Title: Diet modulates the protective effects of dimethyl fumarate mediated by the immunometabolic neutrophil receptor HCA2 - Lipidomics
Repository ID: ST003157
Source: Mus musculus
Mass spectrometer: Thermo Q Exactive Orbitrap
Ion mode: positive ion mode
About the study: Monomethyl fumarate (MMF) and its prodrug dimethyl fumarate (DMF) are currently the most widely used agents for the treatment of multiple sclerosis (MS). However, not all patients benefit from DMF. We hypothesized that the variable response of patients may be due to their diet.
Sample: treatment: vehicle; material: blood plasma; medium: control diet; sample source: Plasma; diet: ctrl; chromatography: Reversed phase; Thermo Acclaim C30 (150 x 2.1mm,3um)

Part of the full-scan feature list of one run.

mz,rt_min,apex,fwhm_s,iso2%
1636.2275,12.00,9.4e5,28,-
1658.2095,12.00,8.7e5,17,66
810.5648,12.00,5.4e5,22,-
1490.8734,12.00,5.3e5,14,-
639.5724,12.00,3.7e5,14,-
1593.1990,12.00,3.6e5,14,-
1568.1922,12.00,2.8e5,11,-
945.5597,12.00,2.4e5,16,-
828.5933,12.00,2.3e5,14,-
1561.2225,12.00,2.1e5,11,-
914.5870,12.06,3.1e6,19,-
771.6396,12.06,9.7e5,17,-
1468.8911,12.06,8.5e5,14,28
754.5750,12.06,8.1e5,14,-
746.5375,12.06,5.9e5,16,-
1050.5639,12.06,3.8e5,16,-
1107.5520,12.06,3.4e5,20,-
984.5898,12.06,3.2e5,20,-
1571.2168,12.06,3.0e5,11,-
894.6369,12.06,2.6e5,19,-
973.5513,12.06,2.4e5,13,-
1012.5456,12.06,2.4e5,22,-
840.5971,12.06,2.3e5,14,-
1566.1788,12.06,2.2e5,19,-
802.0982,12.06,2.1e5,17,-
866.5400,12.06,2.0e5,19,-
836.5748,12.09,1.1e6,19,-
904.5582,12.09,5.3e5,13,28
862.5738,12.09,5.0e5,11,-
982.5755,12.09,5.0e5,16,-
563.4656,12.09,4.5e5,13,-
827.6650,12.09,4.2e5,13,-
1040.5305,12.09,2.8e5,13,-
931.5761,12.09,2.8e5,13,-
732.5536,12.09,2.4e5,22,-
883.6689,12.09,2.1e5,11,-
794.5715,12.14,9.1e5,13,-
851.6333,12.14,7.8e5,22,-
804.5922,12.14,5.7e5,22,-
746.6635,12.14,2.8e5,16,-
639.4969,12.18,4.8e6,17,10
691.5286,12.18,3.2e6,13,15
770.5706,12.18,2.4e6,10,-
702.5448,12.18,1.2e6,15,-
634.5415,12.18,1.2e6,19,-
686.5731,12.18,1.0e6,13,-
629.5514,12.18,9.9e5,13,-
669.5463,12.18,8.3e5,13,-
617.5147,12.18,6.8e5,11,-
792.5536,12.18,5.7e5,13,-
599.5043,12.18,4.5e5,13,-
872.6138,12.18,3.6e5,15,-
631.5664,12.18,3.4e5,22,-
655.4705,12.18,3.3e5,10,-
1385.0955,12.18,3.3e5,17,-
724.5275,12.18,3.2e5,13,-
693.5658,12.18,2.7e5,10,-
1602.1895,12.18,2.1e5,16,-
830.5670,12.18,1.9e5,46,-
800.5601,12.22,3.6e6,20,13
637.5563,12.22,3.6e6,14,-
822.5401,12.22,2.0e6,14,-
890.5269,12.22,8.6e5,10,-
958.5149,12.22,7.3e5,10,-
1451.1071,12.22,4.5e5,13,-
256.2995,12.22,3.1e5,56,-
1489.1234,12.22,2.0e5,10,-
1425.0922,12.22,2.0e5,10,-
660.5571,12.27,5.5e6,15,10
589.4808,12.27,3.4e6,18,-
958.6905,12.27,3.3e6,15,20
643.5304,12.27,2.5e6,15,10
625.5200,12.27,1.6e6,15,-
681.4860,12.27,1.5e6,11,15
589.5558,12.27,9.8e5,15,-
980.6739,12.27,5.3e5,15,-
549.4881,12.27,5.1e5,14,-
1477.1230,12.27,4.9e5,23,-
1308.0360,12.27,4.7e5,11,-
1233.0084,12.27,3.7e5,11,-
822.6364,12.31,7.5e6,29,-
844.6189,12.31,1.8e6,26,-
1465.1224,12.31,1.6e6,16,46
792.5890,12.31,1.4e6,18,-
886.5911,12.31,7.4e5,24,-
728.5599,12.31,5.7e5,18,-
1411.1123,12.31,5.2e5,20,58
1578.1868,12.31,4.2e5,12,-
339.2891,12.31,4.0e5,18,-
976.7366,12.31,4.0e5,23,-
829.5546,12.31,2.1e5,40,-
770.6061,12.37,7.4e6,18,-
984.7056,12.37,4.3e6,15,25
774.5417,12.37,3.5e6,15,-
575.5033,12.37,3.2e6,15,-
1552.1708,12.37,1.2e6,15,48
1208.0044,12.37,1.0e6,10,-
2235.4672,12.37,9.9e5,13,-
605.5506,12.37,7.3e5,15,-
1006.6877,12.37,7.3e5,12,-
796.5419,12.37,4.7e5,18,-
1576.1594,12.37,4.7e5,13,-
907.5739,12.37,4.2e5,21,-
1453.1177,12.37,3.9e5,23,-
1503.1362,12.37,2.8e5,23,-
697.5585,12.37,2.5e5,12,-
1596.2299,12.37,2.1e5,15,-
860.6137,12.43,1.2e7,21,-
611.5412,12.43,2.5e6,15,-
1526.8674,12.43,2.2e6,18,46
1464.8946,12.43,1.7e6,13,56
1415.1052,12.43,1.4e6,13,52
1527.3702,12.43,1.0e6,15,-
1596.1316,12.43,8.7e5,13,-
1574.1467,12.43,7.9e5,13,-
1515.8753,12.43,7.9e5,13,-
1279.8219,12.43,7.7e5,13,-
1600.2342,12.43,6.0e5,13,-
1622.2144,12.43,5.9e5,15,-
1905.1891,12.43,5.4e5,13,-
1916.1843,12.43,5.2e5,13,-
1174.7379,12.43,5.1e5,15,-
859.6653,12.43,4.4e5,21,-
1927.1716,12.43,4.2e5,13,-
864.5087,12.43,4.1e5,18,-
1150.7052,12.43,3.4e5,13,-
1906.6937,12.43,3.4e5,13,-
1661.2253,12.43,3.3e5,21,-
1618.2121,12.43,3.1e5,13,-
1164.7481,12.43,3.0e5,13,-
1529.8766,12.43,3.0e5,15,-
392.2916,12.43,2.5e5,15,-
801.7191,12.43,2.5e5,15,-
823.1012,12.43,2.4e5,15,-
1565.1727,12.43,2.2e5,23,-
1173.2383,12.43,1.9e5,15,-
774.9293,12.48,1.7e6,18,-
1594.8570,12.48,8.1e5,21,-
888.6478,12.48,7.8e5,21,-
832.6214,12.48,5.7e5,18,-
704.5592,12.48,2.1e5,14,-
1181.2339,12.48,2.0e5,18,-
890.5862,12.52,3.9e6,27,-
503.1076,12.52,1.2e6,11,-
928.6012,12.52,1.1e6,24,-
725.1641,12.52,1.1e6,11,60
958.5735,12.52,6.7e5,27,-
504.1078,12.52,6.4e5,11,-
759.2946,12.52,4.9e5,11,-
743.1960,12.52,4.5e5,11,-
760.2933,12.52,4.0e5,11,-
415.0365,12.52,4.0e5,11,-
1026.5621,12.52,3.7e5,24,-
880.5578,12.52,3.6e5,21,44
341.1084,12.52,3.6e5,11,-
367.9921,12.52,3.4e5,11,-
742.1979,12.52,3.4e5,11,-
1094.5484,12.52,2.8e5,21,-
1612.2279,12.52,2.3e5,18,-
766.6110,12.57,3.8e6,24,12
807.6347,12.62,7.8e6,15,13
848.6524,12.62,6.1e6,21,15
875.6240,12.62,7.5e5,18,-
605.4761,12.62,2.8e5,14,-
1473.9165,12.66,1.1e7,16,39
862.6314,12.66,1.0e7,19,-
884.6143,12.66,2.3e6,16,-
934.6903,12.66,1.9e6,13,-
1501.8565,12.66,1.8e6,13,-
870.6354,12.66,1.3e6,21,-
761.9219,12.66,1.3e6,13,-
1568.8429,12.66,8.0e5,13,-
610.5408,12.72,1.2e7,16,9
1208.0040,12.72,6.8e6,13,-
781.6210,12.72,6.5e6,16,14
864.6464,12.72,6.3e6,19,14
1377.0901,12.72,4.7e6,13,-
852.5699,12.72,4.3e6,16,-
886.6277,12.72,1.5e6,13,-
631.4704,12.72,1.5e6,13,-
1438.8781,12.72,9.2e5,13,61
920.5561,12.72,8.0e5,13,-
1403.1052,12.78,1.1e7,16,47
794.6025,12.78,9.6e6,13,-
1234.0183,12.78,6.3e6,13,-
804.6266,12.78,2.6e6,22,-
856.6438,12.78,1.9e6,16,-
960.7062,12.78,1.8e6,13,-
869.5621,12.78,9.6e5,32,-
1400.1425,12.78,7.7e5,16,-
1524.1934,12.78,6.1e5,16,-
1156.7280,12.78,4.5e5,13,-
1428.1069,12.78,3.5e5,13,-
728.5594,12.83,6.8e6,16,10
1260.0336,12.83,5.3e6,13,-
1550.2083,12.83,5.2e6,16,48
619.5294,12.83,5.1e6,13,-
613.5553,12.83,4.5e6,16,-
1516.1659,12.83,2.2e6,13,44
657.4846,12.83,2.1e6,13,-
